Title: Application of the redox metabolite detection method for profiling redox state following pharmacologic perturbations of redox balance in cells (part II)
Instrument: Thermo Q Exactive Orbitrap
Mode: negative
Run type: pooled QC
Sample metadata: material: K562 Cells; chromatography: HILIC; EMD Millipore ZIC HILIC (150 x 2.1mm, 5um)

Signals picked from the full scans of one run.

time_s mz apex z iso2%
154 151.001 6.6e4 - -
154 429.022 6.6e4 - -
154 779.569 6.6e4 - -
154 78.011 6.5e4 - -
154 161.046 6.3e4 - -
154 435.034 6.1e4 1 -
154 194.045 6.0e4 - -
156 121.030 6.1e5 - -
156 74.991 1.7e5 - -
156 200.003 1.5e5 - -
156 148.988 1.4e5 - -
156 373.056 8.7e4 - -
156 92.022 7.5e4 - -
156 389.987 7.4e4 - -
156 161.009 6.6e4 - -
158 131.071 3.4e5 - -
158 178.984 2.5e5 - -
158 149.000 1.9e5 - -
158 381.982 1.8e5 1 -
158 214.049 1.0e5 - -
158 761.551 5.8e4 - -
160 81.046 7.7e5 - -
160 513.155 3.9e5 1 -
160 74.025 2.4e5 - -
160 165.056 2.0e5 - -
160 549.951 1.7e5 1 16
160 413.943 1.0e5 - -
160 241.120 7.8e4 - -
160 196.025 7.0e4 - -
160 97.983 6.8e4 - -
160 127.077 6.7e4 - -
161 227.140 8.8e4 - -
162 115.040 8.9e5 - -
162 129.092 2.1e5 - -
162 210.023 9.8e4 - -
165 181.991 1.9e5 - -
165 83.014 1.7e5 - -
165 96.999 1.2e5 - -
165 148.988 1.2e5 - -
165 135.045 1.2e5 - -
165 171.066 9.0e4 - -
165 221.946 8.6e4 - -
165 180.999 8.3e4 - -
165 96.977 6.8e4 - -
165 358.057 6.7e4 - -
165 748.534 6.3e4 - -
165 121.998 5.9e4 - -
166 380.065 7.4e4 - -
167 126.012 7.9e5 - -
167 158.082 6.0e5 1 -
167 122.003 5.2e5 - -
167 296.083 3.5e5 - -
167 220.065 3.2e5 - -
167 128.009 3.2e5 - -
167 179.000 2.8e5 - -
167 520.072 1.3e5 - -
167 163.062 1.1e5 - -
167 126.905 7.5e4 - -
167 105.021 6.7e4 - -
167 168.050 6.6e4 - -
169 262.975 1.3e5 - -
169 318.065 1.2e5 - -
169 174.102 9.4e4 - -
169 121.998 8.1e4 - -
169 434.071 6.4e4 - -
169 789.522 5.8e4 - -
169 233.103 5.7e4 - -
171 72.009 3.4e5 - -
171 178.984 2.7e5 - -
171 112.052 1.8e5 - -
171 170.009 1.2e5 - -
171 242.013 1.1e5 - -
171 144.030 1.0e5 - -
171 144.111 1.0e5 - -
171 87.009 1.0e5 - -
171 384.964 9.1e4 - -
171 84.009 9.0e4 - -
171 103.999 7.0e4 - -
171 112.986 6.9e4 - -
171 201.113 6.7e4 - -
171 152.035 6.1e4 - -
171 700.505 5.9e4 - -
171 150.998 5.9e4 - -
173 138.020 8.7e5 - -
173 150.002 2.7e5 - -
173 122.007 2.4e5 - -
173 407.002 1.7e5 - -
173 423.124 1.4e5 - -
173 400.163 1.0e5 - -
173 114.056 7.8e4 - -
173 194.050 7.1e4 - -
175 161.990 8.6e5 - -
175 468.954 7.4e5 1 11
175 136.994 5.0e5 - -
175 188.986 4.0e5 - -
175 188.093 3.7e5 - -
175 179.989 3.4e5 - -
175 179.992 2.3e5 - -
175 284.957 2.0e5 - -
175 165.993 1.8e5 - -
175 133.995 1.6e5 - -
175 209.046 1.6e5 - -
175 868.576 8.2e4 - -
175 135.002 8.1e4 - -
175 151.001 7.7e4 - -
175 134.895 7.7e4 - -
175 130.017 6.6e4 - -
175 310.003 6.6e4 - -
175 335.017 6.5e4 - -
175 348.978 6.3e4 2 -
175 805.584 6.3e4 - -
175 222.993 6.2e4 - -
175 370.973 6.1e4 - -
175 204.913 6.0e4 - -
175 154.015 5.9e4 - -
177 397.948 3.7e5 - -
178 101.061 1.0e6 1 -
178 134.061 3.9e5 - -
178 179.000 3.2e5 - -
178 442.932 1.6e5 - -
178 156.067 1.5e5 - -
178 200.033 1.5e5 - -
178 306.965 1.4e5 - -
178 167.989 1.3e5 - -
178 424.023 9.7e4 - -
178 187.098 9.7e4 - -
178 481.068 8.8e4 - -
178 71.014 7.9e4 - -
178 121.998 7.8e4 - -
178 430.925 7.3e4 - -
178 236.125 7.1e4 - -
180 154.088 1.4e5 - -
180 133.087 1.1e5 - -
180 172.041 8.8e4 - -
180 157.051 6.3e4 - -
182 175.025 3.7e5 - -
182 125.036 2.4e5 - -
182 188.036 1.9e5 - -
182 122.968 1.8e5 - -
182 465.073 1.3e5 1 -
182 188.939 1.3e5 - -
182 315.079 9.4e4 - -
182 218.985 9.1e4 - -
182 244.946 7.9e4 - -
182 144.046 7.7e4 - -
182 255.051 7.7e4 - -
182 275.104 7.5e4 - -
182 273.092 6.9e4 - -
182 228.932 6.3e4 - -
184 100.986 4.5e5 - -
184 415.008 1.7e5 1 -
184 165.078 1.3e5 - -
184 158.127 1.0e5 - -
184 132.929 8.0e4 - -
185 322.981 6.9e4 - -
186 366.970 9.0e5 - -
186 328.152 2.7e5 1 -
186 342.599 2.2e5 - -
186 101.024 1.3e5 - -
186 75.009 1.1e5 - -
186 161.046 1.1e5 - -
186 250.145 1.0e5 - -
186 95.014 7.4e4 - -
186 90.971 6.7e4 - -
186 111.020 6.6e4 - -
188 130.931 2.1e5 - -
188 275.980 1.4e5 - -
188 320.881 7.8e4 - -
188 353.079 7.5e4 - -
188 324.949 7.3e4 - -
188 368.966 6.4e4 - -
188 298.003 6.2e4 - -
188 533.974 6.1e4 - -
188 261.150 5.8e4 - -
190 117.056 5.7e5 - -
190 599.022 2.3e5 1 -
190 415.024 1.7e5 - -
190 105.936 1.6e5 - -
190 148.988 1.5e5 - -
190 365.082 1.2e5 - -
190 143.916 1.0e5 - -
190 639.198 8.8e4 1 -
190 379.144 8.6e4 - -
190 391.005 8.5e4 - -
190 245.093 8.0e4 - -
190 107.934 7.1e4 - -
190 155.108 6.9e4 - -
190 155.000 6.8e4 - -
190 564.139 6.3e4 - -
193 176.021 1.1e6 2 -
193 375.032 7.6e5 1 5
193 129.019 7.4e5 - -
193 110.991 4.3e5 - -
193 178.984 2.7e5 - -
193 198.990 1.9e5 - -
193 729.091 1.9e5 - -
193 96.970 1.4e5 - -
193 123.902 1.2e5 - -
193 521.992 1.2e5 1 -
193 199.983 8.8e4 - -
193 255.114 6.7e4 - -
193 533.992 6.2e4 - -
193 687.205 6.1e4 1 -
193 221.155 5.7e4 - -
195 342.097 6.7e5 - -
195 290.979 3.3e5 - -
195 127.030 3.0e5 - -
195 111.009 2.4e5 - -
195 353.072 1.5e5 - -
195 136.004 1.2e5 - -
195 262.919 1.0e5 - -
195 323.909 8.4e4 - -
195 105.021 7.9e4 - -
195 238.109 7.4e4 - -
195 223.980 6.5e4 - -
195 287.997 6.3e4 - -
197 81.046 7.4e5 - -
197 288.109 2.7e5 - -
197 216.933 2.5e5 - -
197 144.067 2.4e5 - -
197 189.068 2.1e5 - -
197 133.058 1.4e5 - -
197 177.997 1.3e5 - -
197 404.166 9.4e4 - -
197 130.015 7.8e4 - -
197 213.186 7.6e4 - -
197 249.150 7.4e4 - -
197 303.109 7.3e4 - -
197 470.949 6.2e4 - -
197 277.119 6.1e4 - -
197 137.024 6.0e4 - -
198 480.892 2.7e5 - -
199 396.999 1.0e6 - -
199 176.039 9.4e5 1 -
199 152.971 8.4e5 1 -
199 151.964 6.8e5 - -
199 322.908 6.7e5 - -
199 685.205 4.7e5 - -
199 378.989 3.3e5 1 -
199 178.985 2.6e5 - -
199 179.001 2.6e5 - -
199 462.901 1.9e5 - -
199 490.882 1.6e5 - -
199 242.013 1.5e5 - -
199 149.000 1.3e5 - -
199 206.047 8.9e4 - -
199 135.002 8.8e4 - -
199 414.920 8.1e4 - -
199 367.098 7.7e4 - -
199 370.930 7.0e4 - -
199 227.104 6.3e4 - -
199 307.989 5.8e4 - -
201 107.991 1.1e6 - -
201 129.019 7.4e5 - -
201 168.966 2.6e5 - -
201 575.093 1.4e5 1 -
201 134.895 1.3e5 - -
201 493.997 1.2e5 - -
201 301.996 1.2e5 - -
201 265.148 1.1e5 - -
201 239.060 1.0e5 - -
201 232.119 8.9e4 - -
201 335.017 7.2e4 - -
201 243.135 6.6e4 - -
203 260.923 5.2e5 - -
203 392.987 4.6e5 - -
203 204.981 2.9e5 - -
203 267.091 2.5e5 - -
203 267.124 1.7e5 1 -
203 168.013 1.7e5 - -
203 270.008 1.5e5 - -
203 465.901 1.5e5 - -
203 133.042 1.3e5 - -
203 459.327 1.2e5 - -
203 373.084 1.2e5 - -
203 309.959 1.2e5 - -
203 147.030 1.1e5 - -
203 83.014 7.7e4 - -
203 242.005 6.0e4 - -
203 271.985 5.8e4 - -
206 398.953 7.7e5 1 -
206 150.986 6.4e5 - -
206 167.989 5.3e5 - -
206 89.024 3.9e5 - -
206 117.019 2.9e5 - -
206 363.109 2.0e5 - -
206 97.983 1.4e5 - -
206 161.009 1.2e5 - -
206 313.165 7.0e4 - -
206 267.233 6.4e4 - -
206 401.953 6.3e4 - -
206 240.997 5.9e4 - -
208 124.992 1.1e6 - -
208 275.988 3.4e5 - -
208 322.980 2.2e5 - -
208 167.994 2.2e5 - -
208 686.208 1.9e5 - -
208 169.008 1.4e5 - -
208 230.138 1.3e5 - -
208 71.014 1.1e5 - -
208 250.145 1.0e5 - -
208 220.147 8.4e4 - -
208 273.124 8.1e4 - -
208 371.067 7.0e4 - -
208 319.598 6.5e4 - -
209 672.911 6.5e4 - -
210 351.103 8.8e5 1 -
210 404.929 3.7e5 - -
210 145.051 3.4e5 - -
210 200.966 2.3e5 - -
210 276.981 2.2e5 - -
210 76.970 2.1e5 - -
210 149.994 1.8e5 - -
210 321.985 1.7e5 - -
210 105.046 1.7e5 - -
210 256.092 1.3e5 - -
210 524.868 1.1e5 - -
210 227.140 8.8e4 - -
212 448.919 9.9e5 - -
212 87.045 9.4e5 - -
212 143.108 7.3e5 - -
212 184.952 5.4e5 - -
212 105.022 4.0e5 - -
212 552.936 3.5e5 - -
212 400.949 2.9e5 - -
212 528.859 2.8e5 - -
212 307.961 2.6e5 - -
212 242.177 1.7e5 - -
212 265.148 1.6e5 - -
212 98.991 1.5e5 - -
212 281.089 1.4e5 - -
212 464.894 1.1e5 - -
212 404.165 1.1e5 - -
214 135.971 3.2e5 - -
214 85.030 2.8e5 - -
214 229.130 2.7e5 - -
214 118.005 2.5e5 - -
214 309.108 1.4e5 - -
214 264.161 1.3e5 - -
214 340.204 1.3e5 - -
214 223.029 1.1e5 - -
214 375.940 1.1e5 - -
216 308.116 5.7e5 - -
216 150.056 5.1e5 - -
216 255.089 4.9e5 - -
216 898.850 3.8e5 - -
216 231.955 2.3e5 - -
216 450.916 1.9e5 - -
216 427.173 1.7e5 - -
216 312.173 1.5e5 - -
218 855.891 1.1e6 - -
218 426.899 9.8e5 - -
218 184.969 7.1e5 - -
218 92.014 6.1e5 - -
218 171.988 3.1e5 - -
218 120.009 2.9e5 - -
218 857.887 2.5e5 - -
218 230.955 2.4e5 - -
218 260.003 1.9e5 - -
220 187.960 8.8e5 - -
220 426.977 8.7e5 - -
220 152.982 7.3e5 - -
220 108.995 6.8e5 - -
220 106.736 6.1e5 - -
220 426.891 4.4e5 - -
220 335.947 3.5e5 - -
220 140.971 2.9e5 - -
220 297.048 2.1e5 - -
223 152.983 7.6e5 - -
223 856.886 7.3e5 - -
223 113.960 6.8e5 - -
223 141.955 5.4e5 - -
223 186.965 5.1e5 - -
223 183.954 3.2e5 - -
223 293.953 2.9e5 - -
223 230.962 2.7e5 - -
223 188.953 2.7e5 - -
223 279.233 2.0e5 - -
223 233.155 1.8e5 - -
223 638.028 1.6e5 - -
225 152.996 8.1e5 - -
225 153.007 7.6e5 - -
225 155.976 6.7e5 - -
225 83.991 4.5e5 - -
225 108.975 4.1e5 - -
225 268.046 3.4e5 - -
225 449.922 2.0e5 - -
225 340.963 1.5e5 - -
225 262.962 1.5e5 - -
226 302.967 5.7e5 - -
227 844.897 9.7e5 - -
227 121.030 5.7e5 - -
227 220.179 4.0e5 - -
227 166.051 4.0e5 - -
228 431.932 4.8e5 - -
229 139.964 9.1e5 - -
229 384.944 3.7e5 - -
229 427.910 2.7e5 - -
231 138.968 9.2e5 - -
231 155.963 8.3e5 - -
